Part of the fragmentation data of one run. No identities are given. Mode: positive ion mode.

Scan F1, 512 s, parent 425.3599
mz | 87.086 | 115.073 | 117.091 | 137.139 | 145.102 | 175.132 | 191.914 | 196.128 | 197.018 | 229.213 | 239.143 | 251.157 | 311.293 | 333.204 | 423.307 | 423.348 | 423.388 | 425.358
Intensity | 3 | 3 | 4 | 2 | 2 | 3 | 3 | 3 | 3 | 2 | 2 | 3 | 3 | 3 | 7 | 6 | 4 | 100

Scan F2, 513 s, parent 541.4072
mz | 87.041 | 109.099 | 177.116 | 189.088 | 225.134 | 227.208 | 264.271 | 269.186 | 295.177 | 312.298 | 334.207 | 379.315 | 383.201 | 419.385 | 538.530 | 539.316 | 539.390 | 541.408
Intensity | 3 | 3 | 3 | 2 | 3 | 2 | 2 | 2 | 2 | 3 | 3 | 3 | 2 | 2 | 3 | 2 | 3 | 100

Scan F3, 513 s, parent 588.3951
mz | 87.043 | 117.090 | 133.084 | 177.112 | 183.174 | 199.171 | 227.200 | 228.202 | 255.234 | 271.220 | 311.299 | 349.258 | 405.411 | 585.439 | 585.903 | 586.396 | 586.435 | 588.387
Intensity | 7 | 11 | 12 | 5 | 6 | 10 | 100 | 12 | 9 | 5 | 4 | 4 | 4 | 19 | 5 | 7 | 11 | 55

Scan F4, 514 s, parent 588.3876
mz | 115.111 | 117.089 | 172.785 | 173.156 | 175.129 | 199.168 | 227.202 | 228.203 | 311.295 | 319.148 | 323.213 | 326.314 | 555.393 | 585.404 | 585.432 | 585.916 | 586.405 | 588.386
Intensity | 5 | 16 | 5 | 8 | 8 | 4 | 79 | 11 | 10 | 4 | 5 | 4 | 8 | 7 | 7 | 11 | 14 | 100

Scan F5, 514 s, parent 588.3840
mz | 86.056 | 115.069 | 115.111 | 117.089 | 173.152 | 175.131 | 199.171 | 227.172 | 227.201 | 228.178 | 233.181 | 311.297 | 326.307 | 577.399 | 585.401 | 585.908 | 586.416 | 588.387
Intensity | 3 | 3 | 7 | 11 | 6 | 3 | 7 | 6 | 48 | 3 | 3 | 3 | 3 | 3 | 5 | 14 | 12 | 100

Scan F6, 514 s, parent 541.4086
mz | 87.040 | 107.082 | 151.148 | 158.907 | 175.956 | 183.154 | 194.200 | 227.206 | 228.202 | 255.235 | 256.264 | 264.090 | 265.261 | 281.303 | 301.317 | 538.528 | 539.393 | 541.408
Intensity | 3 | 2 | 2 | 2 | 2 | 2 | 2 | 14 | 4 | 3 | 4 | 2 | 2 | 3 | 2 | 4 | 3 | 100

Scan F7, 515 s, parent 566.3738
mz | 81.033 | 117.052 | 227.201 | 228.204 | 255.232 | 263.230 | 265.254 | 266.262 | 282.277 | 283.263 | 309.333 | 310.304 | 311.293 | 311.312 | 563.365 | 563.892 | 564.404 | 566.375
Intensity | 5 | 5 | 73 | 16 | 10 | 5 | 10 | 5 | 11 | 10 | 6 | 9 | 5 | 5 | 5 | 10 | 6 | 100

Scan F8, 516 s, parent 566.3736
mz | 83.085 | 111.114 | 117.089 | 121.102 | 143.105 | 175.137 | 227.201 | 228.205 | 255.235 | 265.253 | 266.253 | 282.278 | 283.264 | 310.308 | 311.298 | 461.382 | 563.890 | 566.372
Intensity | 3 | 3 | 3 | 3 | 2 | 2 | 38 | 8 | 4 | 8 | 2 | 7 | 11 | 13 | 3 | 2 | 3 | 100

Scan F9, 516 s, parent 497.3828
mz | 93.070 | 98.984 | 160.079 | 171.012 | 171.133 | 195.086 | 228.205 | 247.241 | 283.273 | 316.236 | 321.314 | 479.390 | 494.558 | 495.275 | 495.407 | 495.439 | 495.561 | 497.384
Intensity | 4 | 6 | 4 | 3 | 3 | 4 | 3 | 3 | 3 | 4 | 4 | 3 | 15 | 3 | 4 | 4 | 4 | 100

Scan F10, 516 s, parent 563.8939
mz | 83.083 | 149.129 | 175.136 | 199.170 | 227.201 | 228.203 | 247.238 | 255.237 | 265.258 | 281.298 | 282.280 | 283.270 | 311.294 | 441.280 | 560.379 | 561.332 | 562.322 | 563.895
Intensity | 6 | 8 | 9 | 8 | 100 | 10 | 7 | 9 | 16 | 8 | 8 | 21 | 13 | 7 | 7 | 17 | 9 | 13

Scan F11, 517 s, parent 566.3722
mz | 121.097 | 140.114 | 165.166 | 173.086 | 175.129 | 227.200 | 228.204 | 255.229 | 265.254 | 266.255 | 282.278 | 283.261 | 309.180 | 310.312 | 562.848 | 563.895 | 564.403 | 566.375
Intensity | 2 | 2 | 3 | 3 | 3 | 29 | 8 | 3 | 15 | 3 | 10 | 8 | 3 | 5 | 3 | 5 | 4 | 100

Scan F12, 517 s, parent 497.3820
mz | 98.985 | 130.019 | 139.111 | 147.081 | 175.148 | 213.155 | 264.240 | 265.249 | 297.156 | 323.306 | 435.352 | 481.339 | 483.383 | 494.472 | 494.514 | 494.564 | 495.569 | 497.382
Intensity | 8 | 3 | 2 | 2 | 2 | 2 | 2 | 2 | 2 | 2 | 3 | 3 | 3 | 2 | 3 | 16 | 6 | 100

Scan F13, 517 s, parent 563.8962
mz | 99.984 | 183.176 | 199.167 | 227.200 | 228.201 | 247.242 | 255.227 | 265.253 | 282.277 | 283.264 | 300.294 | 310.307 | 311.319 | 327.336 | 561.325 | 561.433 | 562.329 | 563.894
Intensity | 14 | 13 | 20 | 100 | 16 | 18 | 25 | 37 | 20 | 55 | 12 | 20 | 13 | 16 | 29 | 14 | 16 | 15

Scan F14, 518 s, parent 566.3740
mz | 81.064 | 109.099 | 129.090 | 135.116 | 153.128 | 181.163 | 185.153 | 227.200 | 228.203 | 247.241 | 255.234 | 265.252 | 282.279 | 283.264 | 309.332 | 310.309 | 379.180 | 566.373
Intensity | 4 | 9 | 4 | 5 | 5 | 5 | 7 | 8 | 5 | 12 | 8 | 25 | 8 | 25 | 8 | 10 | 5 | 100

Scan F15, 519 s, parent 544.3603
mz | 125.136 | 142.031 | 147.104 | 227.202 | 228.198 | 233.177 | 275.103 | 283.267 | 305.188 | 312.292 | 313.194 | 351.212 | 389.273 | 537.869 | 541.347 | 541.374 | 542.417 | 544.361
Intensity | 4 | 3 | 3 | 23 | 3 | 7 | 4 | 5 | 4 | 3 | 3 | 3 | 3 | 4 | 4 | 5 | 4 | 100

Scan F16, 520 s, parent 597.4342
mz | 81.031 | 99.081 | 101.097 | 115.113 | 117.059 | 173.155 | 175.133 | 233.172 | 283.260 | 311.291 | 312.303 | 339.326 | 340.330 | 588.164 | 594.496 | 595.422 | 595.480 | 597.433
Intensity | 2 | 1 | 1 | 3 | 1 | 1 | 2 | 1 | 1 | 1 | 1 | 4 | 1 | 1 | 1 | 1 | 1 | 100

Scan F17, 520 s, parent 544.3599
mz | 109.099 | 156.855 | 157.102 | 175.128 | 186.124 | 199.172 | 227.195 | 228.170 | 253.213 | 279.243 | 311.291 | 331.228 | 345.225 | 487.353 | 541.391 | 542.392 | 542.536 | 544.359
Intensity | 7 | 5 | 5 | 5 | 6 | 4 | 9 | 4 | 4 | 6 | 5 | 5 | 4 | 6 | 5 | 5 | 5 | 100

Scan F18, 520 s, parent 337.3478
mz | 83.048 | 85.101 | 95.085 | 97.104 | 113.132 | 125.094 | 125.129 | 143.100 | 171.136 | 175.123 | 177.163 | 184.171 | 233.223 | 240.218 | 268.075 | 303.302 | 321.316 | 337.351
Intensity | 11 | 10 | 15 | 14 | 16 | 12 | 12 | 10 | 23 | 12 | 19 | 11 | 12 | 13 | 10 | 19 | 13 | 100

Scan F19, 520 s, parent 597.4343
mz | 594.496 | 597.434
Intensity | 1 | 100

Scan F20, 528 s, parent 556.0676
mz | 81.029 | 87.045 | 117.090 | 123.093 | 175.133 | 176.139 | 186.126 | 215.142 | 227.202 | 228.203 | 255.158 | 264.185 | 265.267 | 277.295 | 291.221 | 553.334 | 553.406 | 554.399
Intensity | 5 | 4 | 28 | 5 | 13 | 5 | 18 | 6 | 17 | 6 | 7 | 5 | 6 | 5 | 4 | 9 | 100 | 32

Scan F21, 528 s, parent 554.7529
mz | 98.979 | 117.092 | 123.118 | 124.090 | 165.168 | 175.131 | 186.123 | 204.159 | 215.148 | 233.173 | 244.168 | 282.280 | 349.234 | 371.242 | 373.381 | 376.374 | 517.499 | 552.522
Intensity | 22 | 100 | 38 | 36 | 23 | 87 | 29 | 26 | 39 | 45 | 38 | 46 | 22 | 22 | 21 | 19 | 21 | 30

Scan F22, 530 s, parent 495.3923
mz | 87.043 | 98.983 | 116.995 | 146.115 | 242.295 | 267.147 | 267.173 | 267.215 | 268.177 | 285.192 | 293.279 | 364.817 | 374.247 | 435.364 | 436.354 | 457.334 | 492.300 | 492.542
Intensity | 7 | 100 | 28 | 6 | 8 | 6 | 9 | 7 | 6 | 7 | 7 | 5 | 6 | 11 | 12 | 9 | 6 | 5

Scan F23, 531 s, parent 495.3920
mz | 87.043 | 98.951 | 98.984 | 116.994 | 135.080 | 137.126 | 255.230 | 267.170 | 283.176 | 377.132 | 435.359 | 436.004 | 436.362 | 453.320 | 457.334 | 492.548 | 493.213 | 493.544
Intensity | 5 | 5 | 100 | 8 | 3 | 2 | 3 | 14 | 6 | 2 | 13 | 2 | 7 | 3 | 4 | 3 | 3 | 3

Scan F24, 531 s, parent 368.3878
mz | 149.107 | 172.176 | 181.172 | 193.064 | 200.203 | 228.230 | 254.213 | 296.331 | 299.879 | 351.340 | 368.385
Intensity | 4 | 5 | 5 | 6 | 19 | 5 | 7 | 5 | 6 | 5 | 100

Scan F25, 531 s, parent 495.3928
mz | 81.075 | 83.084 | 87.042 | 98.984 | 116.996 | 139.920 | 212.238 | 227.205 | 267.175 | 268.167 | 285.191 | 289.167 | 435.364 | 454.324 | 457.347 | 458.360 | 493.410 | 493.559
Intensity | 6 | 9 | 6 | 100 | 4 | 5 | 11 | 7 | 18 | 8 | 8 | 5 | 29 | 5 | 35 | 5 | 5 | 16

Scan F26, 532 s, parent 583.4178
mz | 87.044 | 98.984 | 133.081 | 147.054 | 149.135 | 194.184 | 198.914 | 285.299 | 316.290 | 343.221 | 394.324 | 457.343 | 563.482 | 580.456 | 581.266 | 581.536 | 581.594 | 583.422
Intensity | 17 | 15 | 9 | 9 | 10 | 10 | 9 | 9 | 21 | 10 | 12 | 13 | 13 | 12 | 10 | 11 | 15 | 100

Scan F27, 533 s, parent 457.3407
mz | 91.051 | 109.100 | 119.083 | 131.021 | 145.095 | 170.995 | 171.017 | 188.082 | 199.146 | 215.174 | 253.053 | 397.068 | 401.130 | 438.407 | 439.288 | 439.395 | 447.293 | 457.346
Intensity | 3 | 3 | 6 | 4 | 4 | 3 | 4 | 3 | 4 | 4 | 3 | 3 | 3 | 3 | 3 | 4 | 3 | 100

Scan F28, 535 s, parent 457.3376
mz | 151.110 | 153.125 | 155.101 | 199.153 | 219.208 | 239.098 | 246.232 | 257.227 | 257.891 | 289.149 | 294.089 | 325.289 | 330.961 | 354.234 | 372.780 | 438.773 | 455.347 | 457.340
Intensity | 4 | 6 | 5 | 3 | 3 | 3 | 5 | 4 | 4 | 4 | 5 | 5 | 5 | 5 | 4 | 4 | 7 | 100

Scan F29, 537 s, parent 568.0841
mz | 117.089 | 175.133 | 178.164 | 233.176 | 247.238 | 281.293 | 282.237 | 282.278 | 283.279 | 299.308 | 309.322 | 310.311 | 311.311 | 407.301 | 565.570 | 565.863 | 566.344 | 566.570
Intensity | 25 | 95 | 10 | 30 | 12 | 12 | 13 | 91 | 39 | 55 | 17 | 100 | 38 | 11 | 83 | 18 | 12 | 38

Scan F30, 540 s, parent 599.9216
mz | 115.077 | 117.095 | 156.098 | 166.099 | 171.143 | 186.133 | 203.180 | 225.066 | 227.198 | 228.205 | 250.168 | 255.231 | 256.233 | 257.175 | 591.392 | 597.429 | 597.946 | 599.930
Intensity | 30 | 17 | 15 | 25 | 20 | 17 | 18 | 21 | 100 | 48 | 16 | 58 | 17 | 28 | 23 | 46 | 20 | 48

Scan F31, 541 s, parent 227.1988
mz | 90.978 | 115.072 | 121.086 | 125.134 | 175.086 | 184.208 | 196.085 | 202.954 | 211.124 | 227.202
Intensity | 5 | 6 | 5 | 5 | 5 | 17 | 7 | 5 | 7 | 100

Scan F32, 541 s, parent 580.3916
mz | 117.089 | 151.111 | 175.130 | 215.142 | 224.208 | 227.198 | 228.208 | 255.227 | 267.175 | 282.278 | 325.291 | 341.308 | 435.366 | 496.335 | 577.391 | 577.443 | 578.394 | 580.387
Intensity | 21 | 16 | 24 | 11 | 9 | 13 | 16 | 27 | 10 | 16 | 9 | 9 | 9 | 14 | 9 | 9 | 12 | 100

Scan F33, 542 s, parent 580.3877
mz | 117.091 | 175.131 | 227.200 | 255.232 | 265.249 | 282.282 | 283.280 | 297.296 | 299.305 | 310.313 | 324.258 | 324.290 | 341.219 | 487.327 | 577.399 | 577.915 | 578.415 | 580.390
Intensity | 14 | 3 | 12 | 7 | 3 | 5 | 4 | 3 | 3 | 5 | 4 | 6 | 3 | 3 | 3 | 6 | 3 | 100

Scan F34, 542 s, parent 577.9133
mz | 81.030 | 98.983 | 115.077 | 117.092 | 175.133 | 186.123 | 227.202 | 233.170 | 251.182 | 255.232 | 273.196 | 281.296 | 282.274 | 324.286 | 545.358 | 575.374 | 575.415 | 576.382
Intensity | 32 | 27 | 30 | 100 | 59 | 38 | 85 | 60 | 27 | 66 | 30 | 36 | 60 | 28 | 30 | 72 | 54 | 46

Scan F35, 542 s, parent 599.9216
mz | 87.042 | 166.092 | 168.079 | 186.123 | 227.203 | 228.201 | 236.143 | 255.235 | 257.170 | 311.298 | 313.202 | 541.492 | 558.361 | 564.052 | 593.257 | 596.390 | 596.622 | 599.925
Intensity | 100 | 95 | 53 | 37 | 72 | 74 | 39 | 96 | 41 | 86 | 42 | 36 | 41 | 46 | 40 | 52 | 57 | 83

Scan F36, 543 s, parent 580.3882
mz | 81.032 | 98.984 | 117.087 | 177.112 | 199.167 | 215.139 | 227.198 | 233.179 | 255.234 | 282.284 | 323.307 | 324.289 | 467.264 | 488.749 | 504.369 | 577.905 | 578.418 | 580.388
Intensity | 3 | 8 | 2 | 4 | 3 | 3 | 17 | 3 | 6 | 7 | 4 | 8 | 3 | 3 | 3 | 7 | 8 | 100

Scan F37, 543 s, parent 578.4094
mz | 89.058 | 117.093 | 175.132 | 215.150 | 227.201 | 233.179 | 255.227 | 282.277 | 283.272 | 310.306 | 311.311 | 324.288 | 331.089 | 562.829 | 575.407 | 576.418 | 576.505 | 578.405
Intensity | 24 | 51 | 18 | 20 | 100 | 21 | 36 | 49 | 27 | 33 | 20 | 47 | 18 | 18 | 68 | 33 | 22 | 20

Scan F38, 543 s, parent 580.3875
mz | 196.915 | 205.106 | 227.199 | 244.167 | 247.828 | 251.056 | 255.229 | 259.239 | 282.280 | 283.266 | 296.256 | 308.288 | 323.303 | 324.288 | 435.365 | 577.369 | 578.414 | 580.386
Intensity | 5 | 6 | 5 | 8 | 5 | 6 | 6 | 5 | 5 | 6 | 5 | 5 | 5 | 7 | 5 | 6 | 5 | 100

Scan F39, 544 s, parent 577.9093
mz | 117.091 | 175.134 | 176.795 | 198.908 | 204.164 | 215.143 | 227.199 | 233.169 | 244.164 | 255.232 | 280.268 | 282.275 | 321.206 | 324.293 | 447.300 | 575.398 | 576.379 | 577.916
Intensity | 28 | 24 | 25 | 28 | 25 | 31 | 46 | 20 | 41 | 100 | 22 | 53 | 21 | 26 | 27 | 47 | 35 | 37

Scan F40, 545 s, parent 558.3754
mz | 88.047 | 108.087 | 124.086 | 126.062 | 227.045 | 227.200 | 233.175 | 255.234 | 256.234 | 256.262 | 261.173 | 391.209 | 417.368 | 554.850 | 556.353 | 556.405 | 556.536 | 558.380
Intensity | 3 | 3 | 34 | 3 | 3 | 10 | 3 | 5 | 4 | 3 | 3 | 4 | 3 | 3 | 4 | 3 | 3 | 100

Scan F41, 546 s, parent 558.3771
mz | 87.043 | 124.086 | 125.066 | 125.088 | 126.071 | 190.049 | 227.188 | 239.113 | 255.234 | 281.148 | 341.153 | 513.365 | 515.308 | 529.602 | 554.511 | 555.504 | 556.388 | 558.378
Intensity | 11 | 100 | 12 | 6 | 8 | 6 | 6 | 8 | 5 | 6 | 5 | 5 | 9 | 6 | 7 | 5 | 7 | 47

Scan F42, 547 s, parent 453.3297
mz | 80.022 | 98.985 | 122.105 | 123.069 | 157.134 | 164.969 | 187.036 | 188.040 | 205.049 | 266.176 | 267.171 | 282.235 | 288.083 | 333.168 | 451.380 | 451.486 | 453.334
Intensity | 12 | 45 | 9 | 10 | 12 | 7 | 100 | 23 | 14 | 8 | 10 | 8 | 8 | 9 | 6 | 6 | 58

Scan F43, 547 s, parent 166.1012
mz | 84.043 | 122.072 | 124.086 | 125.082 | 126.077 | 147.058 | 148.084 | 149.088 | 150.095
Intensity | 21 | 5 | 100 | 9 | 5 | 5 | 4 | 6 | 4

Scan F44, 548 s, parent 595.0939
mz | 81.031 | 99.079 | 117.091 | 133.085 | 146.112 | 157.121 | 175.131 | 186.124 | 233.174 | 233.230 | 244.163 | 283.251 | 291.218 | 310.314 | 311.299 | 312.302 | 349.223 | 593.412
Intensity | 15 | 25 | 100 | 15 | 36 | 15 | 62 | 44 | 61 | 15 | 62 | 16 | 16 | 38 | 19 | 17 | 17 | 23

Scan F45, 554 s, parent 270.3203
mz | 86.103 | 145.077 | 162.069 | 187.122
Intensity | 81 | 72 | 59 | 100

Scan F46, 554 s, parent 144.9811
mz | 104.044 | 121.965 | 123.971 | 128.106 | 131.961 | 144.984
Intensity | 18 | 100 | 4 | 3 | 26 | 13

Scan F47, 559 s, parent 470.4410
mz | 133.100 | 151.147 | 163.144 | 213.159 | 256.245 | 295.233 | 336.022 | 382.350 | 399.211 | 453.316 | 467.249 | 467.294 | 467.430 | 467.801 | 468.440 | 470.434
Intensity | 4 | 4 | 4 | 5 | 7 | 5 | 4 | 6 | 5 | 4 | 6 | 6 | 9 | 6 | 11 | 100

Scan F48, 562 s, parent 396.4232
mz | 89.058 | 172.169 | 195.114 | 195.164 | 199.132 | 200.212 | 227.188 | 228.230 | 250.164 | 284.294 | 299.064 | 302.099 | 312.329 | 359.222 | 377.337 | 394.226 | 394.310 | 396.419
Intensity | 4 | 6 | 6 | 6 | 4 | 7 | 3 | 4 | 5 | 4 | 4 | 4 | 4 | 4 | 7 | 7 | 4 | 100

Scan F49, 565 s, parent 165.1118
mz | 83.061 | 107.064 | 109.037 | 123.077 | 123.093 | 124.087 | 125.071 | 135.852 | 147.087 | 148.083 | 150.067 | 165.112
Intensity | 16 | 8 | 6 | 5 | 5 | 100 | 8 | 4 | 4 | 24 | 5 | 47

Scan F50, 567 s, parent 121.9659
mz | 121.967 | 122.071 | 122.094
Intensity | 100 | 22 | 39

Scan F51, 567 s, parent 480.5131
mz | 87.042 | 89.058 | 98.985 | 110.083 | 116.995 | 211.039 | 219.131 | 256.264 | 257.258 | 267.157 | 274.989 | 299.285 | 311.133 | 311.277 | 329.138 | 347.115 | 478.447 | 480.518
Intensity | 4 | 6 | 8 | 4 | 4 | 3 | 3 | 10 | 4 | 3 | 5 | 5 | 6 | 5 | 3 | 3 | 5 | 100

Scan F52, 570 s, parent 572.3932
mz | 104.008 | 136.089 | 141.065 | 151.075 | 193.097 | 204.973 | 227.194 | 263.182 | 267.269 | 311.299 | 336.988 | 360.998 | 432.347 | 470.868 | 569.316 | 569.399 | 570.411 | 572.396
Intensity | 9 | 7 | 7 | 7 | 8 | 7 | 8 | 7 | 7 | 6 | 11 | 6 | 7 | 7 | 7 | 11 | 74 | 100

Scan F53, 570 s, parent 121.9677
mz | 82.041 | 83.059 | 121.965
Intensity | 6 | 6 | 100

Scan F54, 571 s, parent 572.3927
mz | 77.057 | 135.854 | 166.168 | 175.136 | 227.199 | 279.283 | 284.815 | 293.178 | 452.319 | 479.276 | 546.397 | 568.973 | 569.421 | 569.498 | 570.418 | 570.482 | 570.864 | 572.388
Intensity | 8 | 12 | 10 | 10 | 13 | 10 | 12 | 10 | 11 | 9 | 9 | 9 | 10 | 12 | 41 | 24 | 12 | 100

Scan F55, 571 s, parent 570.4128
mz | 85.101 | 90.977 | 138.101 | 149.135 | 157.121 | 225.125 | 227.200 | 255.235 | 264.270 | 286.326 | 363.805 | 387.311 | 455.226 | 469.307 | 560.399 | 566.562 | 568.357 | 570.414
Intensity | 23 | 51 | 24 | 32 | 46 | 27 | 42 | 54 | 23 | 27 | 29 | 23 | 29 | 28 | 24 | 25 | 30 | 100

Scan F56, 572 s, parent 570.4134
mz | 98.985 | 138.064 | 185.086 | 199.119 | 227.204 | 255.235 | 266.283 | 283.256 | 475.300 | 537.392 | 553.428 | 555.419 | 567.401 | 567.452 | 567.505 | 567.756 | 568.566 | 568.888
Intensity | 28 | 45 | 100 | 26 | 67 | 30 | 26 | 40 | 36 | 43 | 43 | 27 | 30 | 31 | 42 | 33 | 51 | 38

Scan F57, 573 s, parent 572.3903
mz | 135.069 | 140.072 | 142.078 | 163.148 | 178.108 | 227.196 | 273.251 | 274.195 | 384.069 | 467.334 | 527.360 | 530.101 | 544.170 | 569.316 | 569.478 | 569.586 | 570.411 | 572.392
Intensity | 6 | 8 | 9 | 8 | 9 | 14 | 5 | 5 | 6 | 8 | 6 | 5 | 10 | 21 | 13 | 6 | 51 | 100

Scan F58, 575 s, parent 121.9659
mz | 121.965 | 122.071 | 122.099
Intensity | 100 | 19 | 7

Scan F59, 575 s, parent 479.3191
mz | 98.983 | 116.995 | 124.937 | 133.097 | 184.892 | 256.265 | 257.297 | 267.170 | 268.171 | 283.266 | 284.308 | 311.760 | 312.143 | 432.356 | 435.350 | 436.362 | 471.851 | 479.319
Intensity | 53 | 7 | 6 | 3 | 3 | 4 | 3 | 22 | 8 | 4 | 5 | 5 | 3 | 4 | 4 | 9 | 5 | 100

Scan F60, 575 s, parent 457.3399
mz | 164.086 | 170.011 | 172.019 | 202.904 | 249.187 | 289.155 | 291.190 | 291.253 | 352.143 | 411.266 | 455.323
Intensity | 56 | 60 | 70 | 74 | 56 | 100 | 58 | 42 | 86 | 88 | 79

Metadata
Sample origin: Homo sapiens
Acquired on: maXis
Preparation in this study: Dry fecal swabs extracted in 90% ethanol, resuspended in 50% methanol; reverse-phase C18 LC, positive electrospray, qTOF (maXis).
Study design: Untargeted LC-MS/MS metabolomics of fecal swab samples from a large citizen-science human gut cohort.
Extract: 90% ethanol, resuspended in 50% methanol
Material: feces
Clinical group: unhealthy (not otherwise specified)
Title: AmericanGut3K dataset
